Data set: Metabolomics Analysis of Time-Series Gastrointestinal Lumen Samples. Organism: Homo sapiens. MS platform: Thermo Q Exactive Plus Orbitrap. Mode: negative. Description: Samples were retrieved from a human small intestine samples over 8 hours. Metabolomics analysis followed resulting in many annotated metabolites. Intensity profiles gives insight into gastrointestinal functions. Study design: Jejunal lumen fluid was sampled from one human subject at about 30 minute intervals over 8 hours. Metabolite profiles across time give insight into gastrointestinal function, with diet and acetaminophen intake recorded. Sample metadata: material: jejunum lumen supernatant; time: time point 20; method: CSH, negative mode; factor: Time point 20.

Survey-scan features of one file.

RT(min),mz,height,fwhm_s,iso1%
1.80,467.2372,6.4e4,2,-
1.81,313.2159,2.2e5,4,-
1.81,466.2919,2.1e5,3,-
1.81,371.2190,6.7e4,3,-
1.81,361.1902,1.7e5,3,-
1.81,414.8857,1.5e5,9,-
1.81,325.2138,1.1e5,2,-
1.82,212.0924,3.6e5,45,-
1.82,418.9110,1.1e5,3,-
1.82,393.2827,8.7e4,5,-
1.83,419.2551,4.6e5,4,-
1.83,370.8671,9.8e4,11,-
1.83,396.9292,1.7e5,6,-
1.83,352.9276,1.0e5,4,-
1.83,217.0378,8.9e4,5,-
1.84,118.9678,8.9e4,5,-
1.85,363.2294,2.7e5,3,-
1.85,212.0517,1.5e5,6,-
1.85,415.3050,1.1e5,10,-
1.85,420.2585,1.0e5,3,-
1.85,496.8881,9.7e4,3,-
1.86,577.3570,9.8e4,2,-
1.86,365.2264,9.3e4,3,-
1.86,201.9481,8.1e4,7,-
1.86,553.3129,7.5e4,3,-
1.86,328.9830,7.5e4,4,-
1.86,381.0079,8.8e4,4,-
1.86,316.9224,7.9e4,7,-
1.87,287.9104,1.0e5,4,-
1.87,373.2577,8.5e4,6,-
1.87,298.1288,8.1e4,2,-
1.88,135.0342,2.0e5,5,-
1.88,474.8519,1.1e5,4,-
1.88,336.8973,8.0e4,4,-
1.88,323.2189,2.0e5,3,-
1.88,337.2038,9.9e4,4,-
1.88,412.8937,8.7e4,3,-
1.88,215.0811,6.3e4,8,-
1.90,213.1328,1.3e5,17,-
1.91,156.9957,2.1e5,5,-
1.91,461.2892,1.5e5,2,-
1.92,519.2232,1.8e5,2,-
1.92,437.2442,9.0e4,2,-
1.93,347.2188,5.6e5,3,-
1.93,443.2371,5.3e5,3,-
1.93,137.0258,4.8e5,19,-
1.93,611.5055,4.5e5,3,39
1.93,464.2816,3.1e5,3,26
1.93,437.2203,2.4e5,3,44
1.93,363.2140,2.3e5,3,-
1.93,315.2081,2.0e5,2,-
1.93,343.2446,1.8e5,2,-
1.93,345.2402,1.1e5,2,-
1.93,393.2938,7.7e4,8,-
1.93,378.2742,7.0e4,6,-
1.93,154.9495,6.9e4,8,-
1.93,325.2369,3.0e5,3,-
1.93,353.2262,9.4e4,3,-
1.93,269.2475,8.0e4,8,-
1.93,139.0215,7.8e4,7,-
1.94,337.1903,5.1e5,4,17
1.94,351.2294,2.8e5,3,-
1.94,423.2176,1.9e5,3,-
1.94,304.2113,1.8e5,3,-
1.95,135.0342,2.4e5,8,-
1.96,388.2770,1.9e5,4,-
1.96,142.0186,2.6e5,70,-
1.97,211.2262,1.6e5,13,-
1.97,201.0240,1.0e5,23,-
1.98,142.9772,3.3e5,23,-
1.98,396.9291,2.0e5,13,-
1.98,434.9302,9.3e4,1,-
1.99,298.1289,1.0e5,4,-
1.99,461.2890,2.0e5,3,-
1.99,437.2445,1.4e5,1,-
1.99,474.8519,9.3e4,8,-
2.00,212.0924,3.3e5,22,-
2.00,212.0993,1.6e5,12,-
2.00,411.2501,1.0e5,3,-
2.00,279.1461,7.6e4,6,-
2.01,312.8970,9.7e4,3,-
2.02,202.9860,1.4e5,8,-
2.03,137.0258,3.9e5,9,-
2.03,126.9996,3.2e5,14,-
2.03,215.0085,1.5e5,4,-
2.03,223.0189,1.3e5,7,-
2.04,437.2897,1.4e5,3,-
2.04,336.9086,1.3e5,10,-
2.04,393.2938,1.1e5,3,-
2.05,388.2771,1.4e5,2,-
2.05,227.2004,1.2e5,3,-
2.06,292.9447,2.1e5,22,-
2.07,212.0582,5.4e5,25,-
2.07,213.0190,1.3e5,7,-
2.07,241.2161,1.3e5,4,-
2.07,353.2263,1.2e5,3,-
2.07,279.2246,1.1e5,5,-
2.07,336.9628,1.1e5,6,-
2.07,215.0810,1.0e5,6,-
2.08,212.0891,6.9e5,30,-
